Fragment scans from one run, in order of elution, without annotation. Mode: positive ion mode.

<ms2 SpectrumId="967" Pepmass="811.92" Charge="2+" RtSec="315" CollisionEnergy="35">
<MZ>666.97 679.96 680.71 723.40 737.14 737.76 788.80 794.04 1165.50 1166.49</MZ>
<ab>10 10 44 17 100 27 21 11 10 14</ab>
</ms2>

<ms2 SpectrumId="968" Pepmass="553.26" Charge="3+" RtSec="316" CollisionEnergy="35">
<MZ>425.81 541.79 575.49 622.02 632.04 676.52 690.51 701.62 732.93 747.09</MZ>
<ab>25 27 33 27 64 30 100 28 37 22</ab>
</ms2>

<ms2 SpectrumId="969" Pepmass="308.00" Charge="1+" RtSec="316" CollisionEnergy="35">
<MZ>175.10 180.19 202.08 208.08 209.06 238.00 244.07 245.06 266.01 279.98</MZ>
<ab>8 3 29 9 9 3 73 13 48 100</ab>
</ms2>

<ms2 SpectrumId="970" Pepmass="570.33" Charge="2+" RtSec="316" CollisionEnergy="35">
<MZ>449.02 482.92 492.02 506.04 539.55 541.53 548.53 561.57</MZ>
<ab>2 6 5 8 6 100 2 14</ab>
</ms2>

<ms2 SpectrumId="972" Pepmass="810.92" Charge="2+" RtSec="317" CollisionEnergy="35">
<MZ>666.01 680.02 722.51 736.31 736.93 788.03 793.25 1065.41 1164.47 1165.54</MZ>
<ab>33 81 19 100 73 32 13 13 28 18</ab>
</ms2>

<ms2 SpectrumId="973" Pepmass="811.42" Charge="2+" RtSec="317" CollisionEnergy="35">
<MZ>666.55 680.14 722.68 736.64 737.43 788.17 793.57 1164.54 1165.46 1222.53</MZ>
<ab>11 56 13 100 21 18 9 14 14 9</ab>
</ms2>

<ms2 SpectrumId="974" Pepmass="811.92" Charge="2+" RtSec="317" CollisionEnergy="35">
<MZ>666.93 680.15 680.93 723.48 736.66 737.43 788.99 794.41 1165.46 1166.47</MZ>
<ab>13 25 45 16 33 100 27 7 13 15</ab>
</ms2>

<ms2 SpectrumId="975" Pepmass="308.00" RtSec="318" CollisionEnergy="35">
<MZ>175.04 180.03 202.09 208.12 209.20 238.02 244.06 245.15 265.97 280.04</MZ>
<ab>9 4 26 8 10 3 92 15 49 100</ab>
</ms2>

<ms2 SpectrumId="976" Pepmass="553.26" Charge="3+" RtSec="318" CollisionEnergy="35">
<MZ>527.66 533.40 541.67 575.44 621.80 631.76 632.41 676.24 690.47 732.95</MZ>
<ab>29 25 34 37 23 53 48 26 100 31</ab>
</ms2>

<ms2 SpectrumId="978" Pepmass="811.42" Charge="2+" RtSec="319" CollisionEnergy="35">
<MZ>666.12 679.78 680.54 722.67 736.61 737.41 788.49 793.58 1164.52 1165.51</MZ>
<ab>13 23 35 15 100 18 15 7 15 12</ab>
</ms2>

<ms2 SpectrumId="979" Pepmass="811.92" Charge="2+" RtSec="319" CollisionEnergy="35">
<MZ>666.77 680.15 680.92 723.22 736.58 737.28 738.07 788.94 1165.62 1166.59</MZ>
<ab>17 26 50 17 30 100 25 29 11 18</ab>
</ms2>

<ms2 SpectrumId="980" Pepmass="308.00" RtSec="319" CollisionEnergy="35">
<MZ>175.09 180.15 202.05 208.07 209.17 238.06 244.07 245.13 265.96 279.98</MZ>
<ab>7 3 28 9 9 4 79 15 51 100</ab>
</ms2>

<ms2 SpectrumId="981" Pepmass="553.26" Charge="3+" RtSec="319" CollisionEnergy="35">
<MZ>461.71 481.53 498.59 533.32 538.34 542.13 561.81 632.50 690.31 733.62</MZ>
<ab>48 63 34 81 65 100 43 41 73 49</ab>
</ms2>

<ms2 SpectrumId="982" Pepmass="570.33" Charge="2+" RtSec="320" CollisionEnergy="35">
<MZ>482.96 491.95 505.96 539.53 541.50 548.34 561.51</MZ>
<ab>5 6 7 7 100 3 14</ab>
</ms2>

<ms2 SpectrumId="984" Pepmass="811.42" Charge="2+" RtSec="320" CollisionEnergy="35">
<MZ>666.26 680.37 722.94 736.46 737.14 788.52 793.66 1066.55 1165.58 1222.49</MZ>
<ab>10 60 18 26 100 20 9 9 16 10</ab>
</ms2>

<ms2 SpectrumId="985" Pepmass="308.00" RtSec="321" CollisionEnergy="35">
<MZ>175.01 180.17 202.07 208.09 209.20 216.16 244.11 245.11 266.03 279.96</MZ>
<ab>8 4 29 6 8 2 87 12 48 100</ab>
</ms2>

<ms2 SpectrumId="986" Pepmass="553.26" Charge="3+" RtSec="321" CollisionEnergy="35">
<MZ>456.94 541.64 575.47 621.83 632.02 676.57 681.59 690.51 701.46 732.98</MZ>
<ab>26 26 44 28 58 44 26 100 26 27</ab>
</ms2>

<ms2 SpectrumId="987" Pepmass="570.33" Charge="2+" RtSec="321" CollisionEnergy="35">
<MZ>483.01 491.92 506.00 539.30 539.94 541.49 548.40 561.31 561.92</MZ>
<ab>4 5 7 4 3 100 2 9 7</ab>
</ms2>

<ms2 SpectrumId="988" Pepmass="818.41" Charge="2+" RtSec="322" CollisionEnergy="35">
<MZ>666.04 679.99 736.45 777.79 778.45 786.60 1065.46 1164.52 1165.59 1221.55</MZ>
<ab>14 59 68 33 21 100 18 44 18 15</ab>
</ms2>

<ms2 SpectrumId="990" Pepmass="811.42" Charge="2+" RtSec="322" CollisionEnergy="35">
<MZ>666.52 680.10 680.95 723.06 736.37 736.99 788.12 793.21 1164.55 1165.50</MZ>
<ab>16 79 14 16 85 100 28 15 27 19</ab>
</ms2>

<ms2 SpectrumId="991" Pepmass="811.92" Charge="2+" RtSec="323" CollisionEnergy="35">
<MZ>666.24 680.54 681.44 723.49 736.62 737.41 788.82 794.06 1165.43 1166.50</MZ>
<ab>13 58 15 10 29 100 23 8 9 13</ab>
</ms2>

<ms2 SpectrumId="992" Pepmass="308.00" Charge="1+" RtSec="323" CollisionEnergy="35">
<MZ>175.08 180.20 202.05 208.10 209.20 238.06 244.10 245.16 265.95 280.01</MZ>
<ab>9 3 29 7 9 3 88 13 39 100</ab>
</ms2>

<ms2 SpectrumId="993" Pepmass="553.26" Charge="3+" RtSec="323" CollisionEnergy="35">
<MZ>456.91 533.90 542.07 575.43 631.72 632.72 681.73 690.53 701.64 733.08</MZ>
<ab>37 29 38 45 31 39 42 100 51 37</ab>
</ms2>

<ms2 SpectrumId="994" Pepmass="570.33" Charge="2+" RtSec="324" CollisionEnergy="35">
<MZ>408.38 449.12 483.02 492.03 505.74 506.42 539.56 541.49 548.45 561.58</MZ>
<ab>2 2 5 5 5 3 6 100 3 12</ab>
</ms2>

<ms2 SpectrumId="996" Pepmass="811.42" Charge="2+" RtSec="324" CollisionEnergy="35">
<MZ>665.98 666.69 680.13 680.90 722.83 736.94 788.45 793.65 1165.56 1222.53</MZ>
<ab>6 7 35 15 5 100 20 7 16 7</ab>
</ms2>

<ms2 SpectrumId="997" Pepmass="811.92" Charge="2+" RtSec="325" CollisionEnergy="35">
<MZ>666.80 680.17 680.90 723.60 737.29 788.82 793.94 1165.56 1166.50 1223.44</MZ>
<ab>9 19 38 16 100 19 7 10 17 7</ab>
</ms2>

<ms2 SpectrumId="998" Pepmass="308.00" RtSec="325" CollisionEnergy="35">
<MZ>175.12 180.06 202.00 208.13 209.19 238.06 244.05 245.12 265.93 280.01</MZ>
<ab>9 4 28 5 8 2 88 12 45 100</ab>
</ms2>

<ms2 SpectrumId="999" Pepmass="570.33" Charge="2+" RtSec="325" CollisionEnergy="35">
<MZ>408.33 449.02 482.72 483.41 491.74 505.73 506.42 539.33 541.50 561.53</MZ>
<ab>2 2 3 3 2 5 2 4 100 10</ab>
</ms2>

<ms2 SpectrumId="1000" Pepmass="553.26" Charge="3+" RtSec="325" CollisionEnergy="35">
<MZ>425.87 532.32 533.49 541.47 542.14 621.83 631.95 676.18 690.53 733.05</MZ>
<ab>33 20 25 19 38 25 41 21 100 21</ab>
</ms2>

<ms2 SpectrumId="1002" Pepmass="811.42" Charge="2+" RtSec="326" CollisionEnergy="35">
<MZ>666.28 680.25 680.97 722.71 736.74 737.46 788.47 1066.40 1164.53 1165.56</MZ>
<ab>17 53 15 17 100 29 21 10 12 17</ab>
</ms2>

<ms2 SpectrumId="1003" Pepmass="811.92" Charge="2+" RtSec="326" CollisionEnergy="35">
<MZ>666.96 680.13 680.94 723.51 736.78 737.51 788.97 794.15 1165.51 1166.53</MZ>
<ab>12 26 53 13 52 100 27 15 13 17</ab>
</ms2>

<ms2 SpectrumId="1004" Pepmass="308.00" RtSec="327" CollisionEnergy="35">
<MZ>175.03 180.16 202.09 208.10 209.16 238.07 244.08 245.15 266.05 279.98</MZ>
<ab>9 4 30 7 9 3 88 16 46 100</ab>
</ms2>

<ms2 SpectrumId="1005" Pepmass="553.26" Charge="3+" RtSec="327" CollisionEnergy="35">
<MZ>457.02 533.41 541.92 575.50 622.02 631.68 632.49 690.50 732.99 746.93</MZ>
<ab>16 19 33 44 16 26 30 100 21 16</ab>
</ms2>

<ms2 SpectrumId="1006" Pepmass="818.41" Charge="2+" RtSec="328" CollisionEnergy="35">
<MZ>665.96 679.90 736.48 744.51 777.92 786.53 1065.43 1164.51 1165.66 1221.55</MZ>
<ab>19 58 77 16 51 100 19 36 19 16</ab>
</ms2>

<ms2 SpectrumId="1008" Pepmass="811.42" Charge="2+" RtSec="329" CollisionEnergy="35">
<MZ>666.31 680.18 680.92 722.95 736.78 737.47 788.28 789.08 793.52 1165.50</MZ>
<ab>18 60 16 17 100 29 21 11 9 21</ab>
</ms2>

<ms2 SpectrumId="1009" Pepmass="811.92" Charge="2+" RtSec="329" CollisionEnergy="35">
<MZ>666.62 680.17 680.99 736.29 737.18 737.89 788.89 794.38 1165.56 1166.55</MZ>
<ab>20 25 46 11 100 18 33 9 11 13</ab>
</ms2>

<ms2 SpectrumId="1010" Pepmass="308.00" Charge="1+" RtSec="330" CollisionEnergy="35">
<MZ>175.12 180.20 202.04 208.08 209.18 237.99 244.08 245.09 265.94 279.98</MZ>
<ab>9 3 29 9 10 3 91 12 40 100</ab>
</ms2>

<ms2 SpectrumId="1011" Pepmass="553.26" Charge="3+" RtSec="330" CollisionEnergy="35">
<MZ>425.91 457.10 541.80 575.43 631.76 632.47 676.53 690.49 701.62 732.97</MZ>
<ab>31 34 31 41 50 32 46 100 31 46</ab>
</ms2>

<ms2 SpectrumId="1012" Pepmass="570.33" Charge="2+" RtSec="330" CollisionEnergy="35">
<MZ>440.34 449.04 482.91 491.77 492.42 505.98 539.32 541.49 548.19 561.50</MZ>
<ab>2 3 5 4 2 6 5 100 2 12</ab>
</ms2>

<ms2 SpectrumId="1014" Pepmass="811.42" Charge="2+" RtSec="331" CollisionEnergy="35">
<MZ>666.36 680.20 680.83 723.10 736.69 737.45 788.45 793.64 1164.68 1165.54</MZ>
<ab>19 58 17 18 100 42 26 13 11 22</ab>
</ms2>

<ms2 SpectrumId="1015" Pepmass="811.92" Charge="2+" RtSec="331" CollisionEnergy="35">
<MZ>666.88 680.00 680.70 723.42 736.79 737.48 788.88 794.01 1165.49 1166.56</MZ>
<ab>19 15 62 11 72 100 25 12 16 17</ab>
</ms2>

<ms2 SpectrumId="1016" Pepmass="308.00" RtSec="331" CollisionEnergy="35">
<MZ>175.10 180.18 202.02 208.11 209.21 237.99 244.10 245.08 266.01 280.00</MZ>
<ab>8 3 28 7 9 3 89 14 50 100</ab>
</ms2>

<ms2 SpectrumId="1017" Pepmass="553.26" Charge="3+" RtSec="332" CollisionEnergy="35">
<MZ>451.15 532.23 533.67 541.74 575.28 621.63 631.71 632.48 676.47 690.50</MZ>
<ab>18 18 30 27 28 24 36 22 21 100</ab>
</ms2>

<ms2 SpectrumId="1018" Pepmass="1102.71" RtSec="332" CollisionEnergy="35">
<MZ>485.33 486.24 647.34 648.32 665.32 666.37 892.45 893.32 1044.26 1084.60</MZ>
<ab>14 24 29 32 62 100 9 8 17 36</ab>
</ms2>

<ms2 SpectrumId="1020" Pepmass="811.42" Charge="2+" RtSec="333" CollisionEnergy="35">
<MZ>666.45 680.21 680.98 722.76 736.74 737.47 788.21 793.64 1164.54 1165.51</MZ>
<ab>14 56 16 16 100 30 17 10 11 19</ab>
</ms2>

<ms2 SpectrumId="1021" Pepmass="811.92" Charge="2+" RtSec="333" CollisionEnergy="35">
<MZ>666.74 680.15 680.94 723.42 736.82 737.52 788.93 793.82 1165.48 1166.52</MZ>
<ab>15 27 48 13 53 100 31 9 13 19</ab>
</ms2>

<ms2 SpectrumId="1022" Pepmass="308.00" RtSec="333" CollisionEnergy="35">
<MZ>175.12 180.19 202.06 208.15 209.25 238.02 244.09 245.13 265.97 280.01</MZ>
<ab>10 4 31 9 7 3 92 15 48 100</ab>
</ms2>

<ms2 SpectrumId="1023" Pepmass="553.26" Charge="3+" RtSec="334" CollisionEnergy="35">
<MZ>451.45 533.64 542.14 575.46 631.73 632.48 676.49 690.46 701.63 732.84</MZ>
<ab>31 23 25 45 45 22 41 100 26 22</ab>
</ms2>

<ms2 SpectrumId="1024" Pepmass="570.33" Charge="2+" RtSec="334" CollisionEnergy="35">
<MZ>408.41 482.99 492.10 505.95 539.51 541.46 548.34 561.48</MZ>
<ab>3 6 5 8 8 100 2 12</ab>
</ms2>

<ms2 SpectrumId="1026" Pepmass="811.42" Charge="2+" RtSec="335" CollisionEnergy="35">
<MZ>666.49 680.33 722.80 736.75 737.49 788.50 793.65 1164.54 1165.52 1222.54</MZ>
<ab>12 74 13 100 35 25 13 11 23 8</ab>
</ms2>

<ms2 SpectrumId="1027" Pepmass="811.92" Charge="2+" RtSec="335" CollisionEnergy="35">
<MZ>666.86 680.28 680.98 722.99 736.68 737.43 788.75 794.12 1165.54 1166.55</MZ>
<ab>12 31 34 10 33 100 15 12 14 12</ab>
</ms2>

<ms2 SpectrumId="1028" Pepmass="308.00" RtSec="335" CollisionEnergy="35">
<MZ>175.13 180.06 202.09 208.11 209.19 238.14 244.04 245.10 265.92 279.96</MZ>
<ab>8 3 30 8 8 3 90 11 49 100</ab>
</ms2>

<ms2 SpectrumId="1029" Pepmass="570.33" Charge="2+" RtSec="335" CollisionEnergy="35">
<MZ>408.23 482.82 491.90 505.99 539.54 541.50 561.52</MZ>
<ab>2 3 5 6 7 100 13</ab>
</ms2>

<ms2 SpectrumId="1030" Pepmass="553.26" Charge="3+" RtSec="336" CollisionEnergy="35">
<MZ>541.52 542.34 575.51 621.59 632.17 676.44 681.71 690.49 691.43 732.85</MZ>
<ab>33 19 38 25 35 29 22 100 19 19</ab>
</ms2>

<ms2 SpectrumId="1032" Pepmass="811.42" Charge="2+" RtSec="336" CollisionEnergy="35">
<MZ>666.11 680.13 680.93 722.66 736.32 736.99 788.13 793.66 1164.45 1165.51</MZ>
<ab>22 70 15 18 60 100 21 11 14 19</ab>
</ms2>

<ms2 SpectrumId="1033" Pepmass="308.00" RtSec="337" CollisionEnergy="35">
<MZ>175.12 180.22 202.08 208.18 209.22 237.96 244.03 245.11 266.02 280.01</MZ>
<ab>8 2 29 9 10 2 86 13 47 100</ab>
</ms2>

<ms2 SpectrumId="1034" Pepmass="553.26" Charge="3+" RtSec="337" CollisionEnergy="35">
<MZ>448.25 498.33 504.51 526.50 532.48 534.14 541.66 631.91 676.65 690.59</MZ>
<ab>42 34 50 50 65 42 100 76 46 79</ab>
</ms2>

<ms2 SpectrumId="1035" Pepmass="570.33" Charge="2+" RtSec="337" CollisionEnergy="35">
<MZ>408.38 482.94 492.01 505.99 539.57 541.51 548.17 561.50</MZ>
<ab>4 6 6 7 6 100 2 14</ab>
</ms2>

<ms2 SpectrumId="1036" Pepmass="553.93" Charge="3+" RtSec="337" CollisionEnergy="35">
<MZ>457.17 533.37 541.69 542.36 547.49 631.97 632.87 690.25 691.02 733.11</MZ>
<ab>37 41 39 51 61 69 37 79 100 40</ab>
</ms2>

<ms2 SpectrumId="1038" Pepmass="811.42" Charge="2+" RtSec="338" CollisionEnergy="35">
<MZ>666.49 680.19 680.92 722.91 736.74 737.45 788.30 793.56 1164.67 1165.56</MZ>
<ab>19 46 19 18 100 25 15 13 9 19</ab>
</ms2>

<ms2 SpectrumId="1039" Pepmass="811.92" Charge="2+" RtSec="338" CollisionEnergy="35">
<MZ>666.94 679.96 680.81 723.50 736.86 737.54 788.77 794.06 1165.55 1166.56</MZ>
<ab>14 16 75 16 68 100 27 13 16 18</ab>
</ms2>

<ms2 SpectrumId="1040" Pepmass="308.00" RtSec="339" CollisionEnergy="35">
<MZ>175.10 202.01 208.19 209.22 223.09 237.93 244.09 245.10 266.01 279.99</MZ>
<ab>8 29 7 8 3 3 92 14 56 100</ab>
</ms2>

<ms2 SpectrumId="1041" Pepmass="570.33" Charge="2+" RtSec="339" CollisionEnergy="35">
<MZ>483.05 491.93 505.76 506.45 539.30 539.97 541.49 548.28 561.33 561.96</MZ>
<ab>6 5 4 3 4 3 100 3 8 3</ab>
</ms2>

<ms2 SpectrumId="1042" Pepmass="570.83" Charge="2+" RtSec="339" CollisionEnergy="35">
<MZ>408.39 449.06 482.99 491.93 506.03 539.59 541.32 541.95 561.54 562.36</MZ>
<ab>3 3 8 10 11 11 100 83 22 3</ab>
</ms2>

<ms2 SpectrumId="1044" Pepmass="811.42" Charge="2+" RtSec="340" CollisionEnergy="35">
<MZ>666.22 680.23 680.96 722.80 736.76 737.57 788.44 1164.51 1165.46 1222.46</MZ>
<ab>14 53 17 15 100 29 24 8 18 8</ab>
</ms2>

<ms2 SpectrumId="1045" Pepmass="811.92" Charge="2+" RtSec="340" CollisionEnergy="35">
<MZ>666.67 680.25 680.98 723.25 736.65 737.45 789.04 794.20 1165.37 1166.51</MZ>
<ab>13 30 33 11 31 100 27 12 12 15</ab>
</ms2>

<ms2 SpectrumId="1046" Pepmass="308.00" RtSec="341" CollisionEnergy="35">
<MZ>175.16 180.08 202.00 208.05 209.15 238.06 244.07 245.15 265.96 280.04</MZ>
<ab>11 3 27 7 8 2 87 11 54 100</ab>
</ms2>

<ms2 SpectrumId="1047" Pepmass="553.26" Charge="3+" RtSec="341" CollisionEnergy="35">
<MZ>425.78 457.01 529.60 541.76 575.54 632.07 676.42 690.43 691.42 701.36</MZ>
<ab>26 28 25 38 41 91 37 100 24 38</ab>
</ms2>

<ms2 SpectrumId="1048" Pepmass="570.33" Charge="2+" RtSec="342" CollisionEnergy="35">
<MZ>408.41 440.23 449.12 482.98 491.98 505.97 539.58 541.50 548.20 561.47</MZ>
<ab>3 2 3 5 5 9 7 100 3 13</ab>
</ms2>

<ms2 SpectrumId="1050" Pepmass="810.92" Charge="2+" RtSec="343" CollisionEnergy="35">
<MZ>666.09 680.02 722.67 736.53 737.45 788.04 793.11 1065.38 1164.46 1165.61</MZ>
<ab>14 53 16 100 8 16 10 7 17 11</ab>
</ms2>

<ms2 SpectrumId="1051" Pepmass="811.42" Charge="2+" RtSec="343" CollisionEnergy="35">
<MZ>666.25 680.22 680.95 722.83 736.75 737.45 788.49 793.62 1165.51 1222.58</MZ>
<ab>14 52 16 16 100 31 25 14 19 8</ab>
</ms2>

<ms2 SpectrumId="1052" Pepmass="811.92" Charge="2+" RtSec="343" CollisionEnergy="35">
<MZ>666.17 666.88 680.14 680.93 723.56 737.12 737.90 788.93 1165.49 1166.52</MZ>
<ab>6 10 21 39 8 100 14 23 9 12</ab>
</ms2>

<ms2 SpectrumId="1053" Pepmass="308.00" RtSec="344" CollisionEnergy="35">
<MZ>175.06 180.19 202.09 208.13 209.08 237.97 244.05 245.04 265.96 280.04</MZ>
<ab>8 3 28 7 11 2 84 12 47 100</ab>
</ms2>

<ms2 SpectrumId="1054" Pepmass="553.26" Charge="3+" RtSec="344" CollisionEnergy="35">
<MZ>425.98 457.19 481.38 538.86 541.67 575.18 621.93 631.97 690.45 733.07</MZ>
<ab>32 23 24 26 28 33 23 71 100 31</ab>
</ms2>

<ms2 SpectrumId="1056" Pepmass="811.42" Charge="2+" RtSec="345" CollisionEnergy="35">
<MZ>666.36 679.77 680.45 722.78 736.74 737.48 788.49 793.66 1066.46 1165.50</MZ>
<ab>18 13 48 14 100 30 29 10 8 21</ab>
</ms2>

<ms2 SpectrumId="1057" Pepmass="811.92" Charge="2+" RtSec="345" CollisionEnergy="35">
<MZ>666.53 680.62 681.42 723.49 736.87 737.55 788.97 794.02 1165.61 1166.56</MZ>
<ab>26 82 15 21 81 100 37 18 16 20</ab>
</ms2>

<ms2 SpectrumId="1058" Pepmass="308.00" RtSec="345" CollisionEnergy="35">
<MZ>175.01 201.97 208.12 209.13 216.05 223.06 244.07 245.15 265.91 280.04</MZ>
<ab>9 30 9 9 3 3 92 13 52 100</ab>
</ms2>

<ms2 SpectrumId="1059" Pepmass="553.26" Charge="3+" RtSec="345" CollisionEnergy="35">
<MZ>457.05 481.25 538.44 541.86 575.46 621.96 631.98 676.26 690.38 691.08</MZ>
<ab>35 33 34 54 47 35 85 35 100 65</ab>
</ms2>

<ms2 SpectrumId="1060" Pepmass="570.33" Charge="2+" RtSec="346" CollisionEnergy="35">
<MZ>408.33 440.39 483.01 491.91 505.96 539.60 541.33 541.96 548.59 561.53</MZ>
<ab>3 3 6 8 11 11 100 84 3 23</ab>
</ms2>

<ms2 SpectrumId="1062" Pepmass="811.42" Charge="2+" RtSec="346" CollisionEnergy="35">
<MZ>666.22 680.25 680.97 722.75 736.33 736.96 788.34 793.61 1164.45 1165.55</MZ>
<ab>13 48 12 10 12 100 15 10 7 16</ab>
</ms2>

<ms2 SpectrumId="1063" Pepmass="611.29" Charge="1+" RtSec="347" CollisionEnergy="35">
<MZ>195.14 367.12 397.27 398.25 399.24 438.13 448.13 449.24 450.22 579.31</MZ>
<ab>18 14 37 61 82 15 21 80 100 42</ab>
</ms2>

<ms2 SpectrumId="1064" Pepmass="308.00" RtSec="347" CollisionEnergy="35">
<MZ>175.04 180.18 202.10 208.07 209.05 237.96 244.08 245.16 265.96 280.02</MZ>
<ab>9 3 25 7 10 3 78 11 45 100</ab>
</ms2>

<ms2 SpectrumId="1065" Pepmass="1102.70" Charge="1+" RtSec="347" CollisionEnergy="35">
<MZ>485.13 486.28 608.34 647.34 648.34 665.23 666.26 892.37 1044.21 1084.59</MZ>
<ab>19 17 8 24 27 67 100 15 28 54</ab>
</ms2>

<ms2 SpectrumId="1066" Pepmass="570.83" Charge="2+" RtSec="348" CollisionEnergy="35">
<MZ>449.06 482.96 491.78 492.58 506.00 539.30 539.99 541.52 542.43 561.51</MZ>
<ab>2 6 3 2 7 3 4 100 10 11</ab>
</ms2>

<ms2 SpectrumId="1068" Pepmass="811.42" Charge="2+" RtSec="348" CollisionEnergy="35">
<MZ>666.10 680.09 680.98 722.63 736.63 737.43 788.11 793.24 1164.47 1165.49</MZ>
<ab>13 51 9 13 100 17 18 8 13 11</ab>
</ms2>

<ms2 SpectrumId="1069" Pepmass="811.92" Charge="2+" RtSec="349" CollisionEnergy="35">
<MZ>666.17 666.83 680.56 723.38 736.69 737.45 788.65 794.15 1165.59 1166.50</MZ>
<ab>10 17 60 15 20 100 18 9 11 13</ab>
</ms2>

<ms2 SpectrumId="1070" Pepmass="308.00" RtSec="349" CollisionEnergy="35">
<MZ>175.04 180.22 202.09 208.01 209.20 238.05 244.05 245.12 265.96 279.98</MZ>
<ab>9 3 32 8 8 3 90 13 54 100</ab>
</ms2>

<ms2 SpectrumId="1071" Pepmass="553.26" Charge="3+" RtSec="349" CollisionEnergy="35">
<MZ>528.81 533.47 541.91 575.38 631.98 676.56 681.74 690.23 691.01 701.60</MZ>
<ab>44 57 50 79 75 62 40 100 80 61</ab>
</ms2>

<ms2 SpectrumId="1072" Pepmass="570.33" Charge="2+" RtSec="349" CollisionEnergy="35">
<MZ>440.30 482.97 492.04 505.79 506.44 539.31 539.95 541.45 548.32 561.52</MZ>
<ab>2 4 4 5 2 4 3 100 3 12</ab>
</ms2>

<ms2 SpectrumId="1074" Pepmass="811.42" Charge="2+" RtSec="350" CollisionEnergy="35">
<MZ>666.36 680.29 680.94 722.97 736.74 737.48 788.32 789.00 1164.46 1165.49</MZ>
<ab>30 50 16 22 100 43 18 12 10 21</ab>
</ms2>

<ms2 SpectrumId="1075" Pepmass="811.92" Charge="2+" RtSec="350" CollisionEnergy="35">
<MZ>666.81 680.16 680.93 723.17 736.61 737.43 788.99 793.82 1165.47 1166.54</MZ>
<ab>9 23 45 16 33 100 29 8 14 16</ab>
</ms2>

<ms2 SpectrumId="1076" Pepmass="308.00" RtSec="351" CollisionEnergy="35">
<MZ>175.08 180.14 202.09 208.15 209.14 238.02 244.09 245.11 265.96 279.99</MZ>
<ab>9 3 25 8 7 3 91 10 55 100</ab>
</ms2>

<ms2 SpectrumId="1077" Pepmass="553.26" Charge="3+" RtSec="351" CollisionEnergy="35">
<MZ>425.80 538.42 541.81 575.42 631.98 676.42 681.96 690.46 701.58 733.02</MZ>
<ab>23 16 23 43 41 27 17 100 24 20</ab>
</ms2>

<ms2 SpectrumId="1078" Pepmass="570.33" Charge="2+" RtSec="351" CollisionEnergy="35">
<MZ>408.41 440.41 482.97 491.73 506.04 539.56 541.50 548.58 561.55</MZ>
<ab>3 2 7 4 7 7 100 2 14</ab>
</ms2>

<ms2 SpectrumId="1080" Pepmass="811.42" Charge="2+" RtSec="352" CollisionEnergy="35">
<MZ>666.31 680.20 680.98 722.75 736.90 788.44 793.87 1066.47 1165.46 1222.52</MZ>
<ab>17 40 11 13 100 20 8 6 15 6</ab>
</ms2>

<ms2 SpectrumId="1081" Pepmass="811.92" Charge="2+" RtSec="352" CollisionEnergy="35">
<MZ>666.58 680.25 681.00 723.24 737.13 737.95 788.94 794.59 1165.53 1166.52</MZ>
<ab>17 30 36 14 100 21 23 8 11 14</ab>
</ms2>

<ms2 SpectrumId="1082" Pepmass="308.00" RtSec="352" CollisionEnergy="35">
<MZ>175.01 180.12 202.09 208.16 209.11 238.07 244.04 245.08 265.99 280.02</MZ>
<ab>9 3 32 8 8 3 82 11 49 100</ab>
</ms2>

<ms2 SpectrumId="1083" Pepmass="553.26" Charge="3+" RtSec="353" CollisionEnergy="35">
<MZ>505.69 518.78 542.25 575.40 631.73 676.45 681.84 690.30 691.03 733.41</MZ>
<ab>21 24 35 48 47 63 24 100 46 25</ab>
</ms2>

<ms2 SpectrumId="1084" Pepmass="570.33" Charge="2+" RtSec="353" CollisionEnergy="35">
<MZ>408.47 449.13 482.99 492.00 506.00 539.52 541.50 548.51 561.52</MZ>
<ab>2 2 5 5 7 7 100 2 12</ab>
</ms2>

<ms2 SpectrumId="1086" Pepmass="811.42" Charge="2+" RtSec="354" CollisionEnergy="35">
<MZ>666.52 680.09 680.91 722.59 736.58 737.40 788.09 793.57 1164.47 1165.50</MZ>
<ab>9 53 8 12 100 13 18 9 16 10</ab>
</ms2>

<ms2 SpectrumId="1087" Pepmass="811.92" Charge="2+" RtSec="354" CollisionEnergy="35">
<MZ>666.55 680.26 680.97 723.52 736.84 737.48 788.82 794.07 1165.54 1166.58</MZ>
<ab>18 30 57 14 60 100 24 14 13 19</ab>
</ms2>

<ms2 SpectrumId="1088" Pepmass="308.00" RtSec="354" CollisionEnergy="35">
<MZ>175.06 180.05 202.09 208.12 209.12 238.08 244.06 245.09 265.91 280.01</MZ>
<ab>9 3 26 7 8 3 81 13 47 100</ab>
</ms2>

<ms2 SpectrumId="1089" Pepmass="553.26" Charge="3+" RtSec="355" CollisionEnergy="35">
<MZ>481.26 533.45 541.86 575.42 632.03 676.54 690.33 691.03 701.53 733.07</MZ>
<ab>31 30 54 52 100 65 96 95 37 44</ab>
</ms2>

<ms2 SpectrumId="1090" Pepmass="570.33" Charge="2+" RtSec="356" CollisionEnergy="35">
<MZ>408.24 440.36 448.96 482.85 491.79 505.75 539.57 541.48 561.55</MZ>
<ab>2 2 2 5 3 4 6 100 14</ab>
</ms2>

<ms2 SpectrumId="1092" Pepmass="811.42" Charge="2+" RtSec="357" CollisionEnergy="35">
<MZ>666.15 680.22 680.96 722.90 736.74 737.37 788.47 1164.45 1165.48 1222.54</MZ>
<ab>13 47 11 18 100 23 20 9 15 6</ab>
</ms2>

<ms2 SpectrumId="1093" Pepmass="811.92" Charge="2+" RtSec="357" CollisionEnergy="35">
<MZ>666.88 680.11 680.90 723.46 736.70 737.32 737.95 788.76 1165.53 1166.55</MZ>
<ab>20 25 62 19 45 100 29 23 16 21</ab>
</ms2>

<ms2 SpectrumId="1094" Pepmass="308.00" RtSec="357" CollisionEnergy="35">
<MZ>175.13 180.21 202.11 208.13 209.23 238.08 244.06 245.15 265.98 280.04</MZ>
<ab>10 3 31 8 9 3 92 13 50 100</ab>
</ms2>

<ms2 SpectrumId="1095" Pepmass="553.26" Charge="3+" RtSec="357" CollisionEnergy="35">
<MZ>425.80 533.54 538.30 541.71 621.72 631.88 676.27 690.23 691.01 701.57</MZ>
<ab>33 45 31 67 37 100 38 89 72 35</ab>
</ms2>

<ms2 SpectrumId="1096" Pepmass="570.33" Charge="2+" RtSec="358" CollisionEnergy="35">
<MZ>408.29 482.99 491.79 506.03 539.51 541.52 561.53</MZ>
<ab>2 4 3 7 7 100 13</ab>
</ms2>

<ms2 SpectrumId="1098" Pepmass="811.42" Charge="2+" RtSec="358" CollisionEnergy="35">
<MZ>666.25 680.17 680.95 722.89 736.91 788.43 793.64 1066.41 1165.52 1222.46</MZ>
<ab>9 44 15 14 100 21 9 7 15 8</ab>
</ms2>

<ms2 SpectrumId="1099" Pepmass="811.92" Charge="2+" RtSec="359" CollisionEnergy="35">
<MZ>666.94 680.20 680.81 681.41 723.46 737.21 737.88 788.73 1165.54 1166.57</MZ>
<ab>10 24 36 10 14 100 16 19 12 14</ab>
</ms2>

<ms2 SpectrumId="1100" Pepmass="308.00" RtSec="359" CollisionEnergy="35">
<MZ>175.10 180.18 202.09 208.16 209.12 238.07 244.06 245.11 265.95 280.02</MZ>
<ab>8 4 26 7 12 2 83 8 49 100</ab>
</ms2>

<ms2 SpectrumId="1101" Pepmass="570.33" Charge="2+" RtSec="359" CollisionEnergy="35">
<MZ>408.44 440.41 448.99 482.81 491.99 506.00 539.58 541.54 548.53 561.55</MZ>
<ab>2 3 3 3 5 7 7 100 2 13</ab>
</ms2>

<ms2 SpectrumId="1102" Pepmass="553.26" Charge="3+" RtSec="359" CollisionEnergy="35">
<MZ>425.79 460.58 541.53 575.43 631.99 676.48 690.18 690.88 701.56 732.99</MZ>
<ab>38 35 45 80 100 52 93 77 35 42</ab>
</ms2>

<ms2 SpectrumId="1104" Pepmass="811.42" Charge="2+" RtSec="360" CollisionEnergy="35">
<MZ>666.45 680.20 680.97 722.92 728.09 736.74 737.57 788.48 1165.48 1222.57</MZ>
<ab>15 63 15 18 12 100 33 23 19 10</ab>
</ms2>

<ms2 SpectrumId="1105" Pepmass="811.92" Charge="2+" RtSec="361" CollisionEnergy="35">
<MZ>666.28 680.09 680.88 723.53 736.65 737.42 788.91 794.16 1165.43 1166.53</MZ>
<ab>11 35 53 19 39 100 20 12 12 19</ab>
</ms2>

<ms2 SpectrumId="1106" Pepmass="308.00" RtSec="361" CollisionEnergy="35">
<MZ>175.05 180.16 202.09 208.11 209.17 238.05 244.07 245.05 265.97 280.06</MZ>
<ab>8 4 29 9 8 3 93 12 48 100</ab>
</ms2>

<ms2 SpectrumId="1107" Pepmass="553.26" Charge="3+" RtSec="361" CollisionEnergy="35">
<MZ>426.00 533.74 538.51 575.44 631.97 676.28 690.51 701.58 732.81 733.62</MZ>
<ab>37 22 44 19 40 19 100 21 19 36</ab>
</ms2>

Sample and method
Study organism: Spinacia oleracea
Acquired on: LTQ-FT (Thermo Fisher Scientific)
Sample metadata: cultivar: Kanaji; organism: Spinacia oleracea; tissue: leaf
Dataset: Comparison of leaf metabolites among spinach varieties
